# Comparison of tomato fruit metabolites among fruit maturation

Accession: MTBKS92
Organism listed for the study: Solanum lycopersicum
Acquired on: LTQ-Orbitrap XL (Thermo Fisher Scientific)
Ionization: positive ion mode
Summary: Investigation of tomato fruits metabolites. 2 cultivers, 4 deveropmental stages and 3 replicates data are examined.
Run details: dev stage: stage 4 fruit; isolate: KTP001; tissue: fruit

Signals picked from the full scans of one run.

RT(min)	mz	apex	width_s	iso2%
19.78	578.217	4.2e4	18	-
19.80	127.039	2.2e5	80	-
19.80	665.282	1.8e5	11	6
19.86	578.332	4.3e4	14	-
19.89	625.176	1.5e5	10	-
19.89	199.301	6.1e4	17	-
19.92	327.093	8.1e4	19	-
19.92	474.233	5.4e4	12	-
19.92	578.247	4.3e4	23	-
19.95	199.303	5.8e4	15	-
19.98	433.113	9.0e4	10	-
20.00	513.197	1.1e5	10	-
20.00	327.102	4.9e4	20	-
20.03	695.292	1.2e5	13	-
20.03	677.282	8.0e4	11	-
20.03	235.186	4.0e4	13	-
20.06	679.297	4.4e5	10	5
20.06	340.152	5.2e4	8	-
20.08	814.458	9.5e4	9	-
20.08	295.102	6.1e4	9	-
20.11	235.184	8.0e4	10	-
20.11	342.133	7.0e4	14	-
20.11	235.177	5.5e4	18	-
20.14	578.097	4.6e4	11	-
20.17	577.994	4.1e4	7	-
20.26	408.223	5.0e4	19	-
20.26	489.139	4.1e4	11	-
20.29	325.092	6.4e4	16	-
20.29	327.089	5.2e4	28	-
20.32	229.143	6.3e4	18	-
20.35	327.111	4.3e4	16	-
20.38	290.142	3.4e5	12	4
20.38	457.207	1.9e5	11	-
20.38	556.260	1.0e5	12	-
20.38	327.096	4.5e4	52	-
20.41	199.301	6.3e4	7	-
20.41	169.159	6.2e4	12	-
20.44	327.106	5.6e4	37	-
20.46	841.351	3.3e5	12	12
20.46	685.198	9.7e4	11	-
20.58	235.184	7.0e4	34	-
20.58	235.176	5.2e4	21	-
20.67	327.100	5.5e4	30	-
20.70	435.128	9.2e4	12	-
20.70	199.301	7.3e4	14	-
20.70	273.076	5.9e4	11	-
20.70	578.217	4.0e4	21	-
20.73	499.123	1.4e5	12	-
20.73	839.335	5.5e4	12	-
20.73	821.324	4.3e4	11	-
20.76	517.134	1.7e5	14	-
20.82	295.102	2.0e5	12	-
20.82	976.511	8.2e4	11	-
20.85	812.443	3.5e5	11	-
20.85	643.312	1.7e5	9	-
20.85	650.390	8.6e4	11	-
20.88	457.155	8.3e4	12	-
20.91	235.177	5.4e4	23	-
20.91	424.218	4.5e4	18	-
20.94	407.191	1.0e5	12	-
20.94	577.909	4.5e4	12	-
20.99	457.207	4.0e5	14	-
20.99	704.276	1.3e5	11	-
20.99	814.459	9.3e4	18	-
20.99	692.313	7.4e4	11	-
20.99	209.154	6.5e4	16	-
20.99	199.300	6.0e4	9	-
20.99	516.208	4.4e4	12	-
20.99	578.148	4.3e4	18	-
21.11	578.123	4.8e4	37	-
21.11	346.222	4.4e4	91	-
21.14	883.287	4.4e4	7	-
21.17	317.189	1.4e5	10	-
21.20	327.100	6.4e4	26	-
21.20	592.384	5.8e4	17	-
21.26	916.490	5.1e5	12	13
21.26	199.298	6.8e4	38	-
21.26	113.964	4.1e4	36	-
21.28	832.469	4.7e5	12	16
21.28	653.325	3.7e5	8	-
21.28	841.351	2.6e5	10	11
21.28	670.416	1.8e5	8	-
21.28	839.335	1.2e5	8	-
21.28	686.265	7.6e4	8	-
21.31	683.182	2.5e5	12	7
21.31	810.415	2.5e5	25	-
21.31	521.129	1.0e5	13	-
21.31	481.170	5.8e4	15	-
21.31	577.984	4.6e4	23	-
21.34	619.208	1.1e5	10	-
21.34	577.900	5.8e4	20	-
21.34	578.024	5.6e4	39	-
21.34	190.056	5.1e4	108	-
21.34	577.934	4.8e4	25	-
21.34	577.956	4.7e4	20	-
21.34	190.050	4.5e4	56	-
21.34	578.060	4.4e4	36	-
21.37	163.060	4.6e5	10	-
21.37	554.780	2.5e5	10	-
21.37	259.081	2.2e5	10	-
21.37	487.166	1.7e5	10	-
21.37	241.071	1.6e5	10	-
21.37	1050.548	1.5e5	12	29
21.37	442.180	1.4e5	10	-
21.37	115.039	1.3e5	10	-
21.37	576.389	1.3e5	12	-
21.37	473.754	1.3e5	10	-
21.37	488.759	1.3e5	8	-
21.37	635.807	1.2e5	12	-
21.37	191.143	1.1e5	12	-
21.37	199.300	9.2e4	10	-
21.37	569.785	9.1e4	8	-
21.37	407.733	8.5e4	10	-
21.37	1271.108	7.8e4	7	-
21.37	431.530	7.4e4	12	-
21.37	647.786	6.2e4	7	-
21.37	1108.554	6.0e4	8	-
21.37	578.173	5.2e4	15	-
21.37	421.185	4.9e4	13	-
21.37	190.075	4.0e4	106	-
21.39	439.196	2.4e5	12	-
21.39	436.856	2.2e5	12	-
21.39	810.916	1.7e5	18	-
21.39	646.798	1.0e5	10	-
21.39	662.766	9.8e4	12	-
21.39	976.511	7.7e4	12	-
21.39	677.783	7.6e4	10	-
21.39	578.099	6.7e4	12	-
21.39	657.789	5.7e4	10	-
21.39	670.788	5.7e4	10	-
21.39	1101.696	5.0e4	18	-
21.39	271.081	4.1e4	12	-
21.39	190.042	4.0e4	85	-
21.42	435.128	2.8e5	13	-
21.42	190.066	4.5e4	98	-
21.45	327.105	7.6e4	17	-
21.45	578.048	5.1e4	8	-
21.45	577.994	4.3e4	17	-
21.48	706.292	4.5e4	13	-
21.48	688.281	4.1e4	10	-
21.48	578.003	4.0e4	13	-
21.50	209.154	8.2e4	25	-
21.56	534.291	2.1e5	12	-
21.56	518.217	8.1e4	10	-
21.59	474.233	1.2e5	23	-
21.59	548.306	5.9e4	10	-
21.62	327.095	6.1e4	19	-
21.67	919.250	6.0e4	8	-
21.80	327.087	5.6e4	9	-
21.82	889.240	2.6e5	10	14
21.85	459.222	1.7e5	11	-
21.85	476.249	1.0e5	14	-
21.85	211.169	4.2e4	12	-
21.87	655.187	1.6e5	11	-
21.87	501.197	5.3e4	11	-
21.87	283.118	4.5e4	21	-
21.89	163.060	4.5e5	5	-
21.89	327.107	6.5e4	5	-
21.89	578.298	6.0e4	10	-
21.91	102.168	5.5e5	4	-
21.94	482.285	1.2e5	18	-
21.94	811.418	9.0e4	15	-
21.96	468.270	4.6e5	13	-
21.96	470.747	1.2e5	14	-
21.96	271.081	1.1e5	13	-
21.96	268.133	8.8e4	9	-
21.96	501.733	7.1e4	10	-
21.96	430.186	5.6e4	9	-
21.96	818.413	5.1e4	14	-
21.96	578.317	4.6e4	21	-
21.96	506.260	4.1e4	14	-
21.98	127.039	3.2e5	25	-
21.98	102.279	2.4e5	11	-
21.98	919.482	2.0e5	11	-
21.98	289.092	1.3e5	11	-
21.98	327.096	1.1e5	14	-
21.98	229.627	1.0e5	13	-
21.98	199.302	9.5e4	11	-
21.98	486.716	8.7e4	9	-
21.98	378.730	7.7e4	10	-
21.98	247.133	7.0e4	12	-
21.98	199.298	6.3e4	13	-
21.98	190.058	6.2e4	21	-
21.98	577.910	5.9e4	10	-
21.98	190.051	5.8e4	18	-
21.98	297.704	5.4e4	13	-
21.98	265.143	5.2e4	14	-
21.98	199.310	5.1e4	13	-
21.98	190.037	5.1e4	15	-
21.98	577.973	5.0e4	14	-
21.98	190.072	5.0e4	22	-
21.98	190.043	4.9e4	43	-
21.98	190.040	4.9e4	24	-
21.98	577.919	4.9e4	10	-
21.98	190.069	4.8e4	270	-
21.98	487.166	4.5e4	14	-
21.98	229.878	4.5e4	14	-
21.98	190.033	4.3e4	41	-
21.98	472.246	4.2e4	21	-
21.98	457.062	4.0e4	10	-
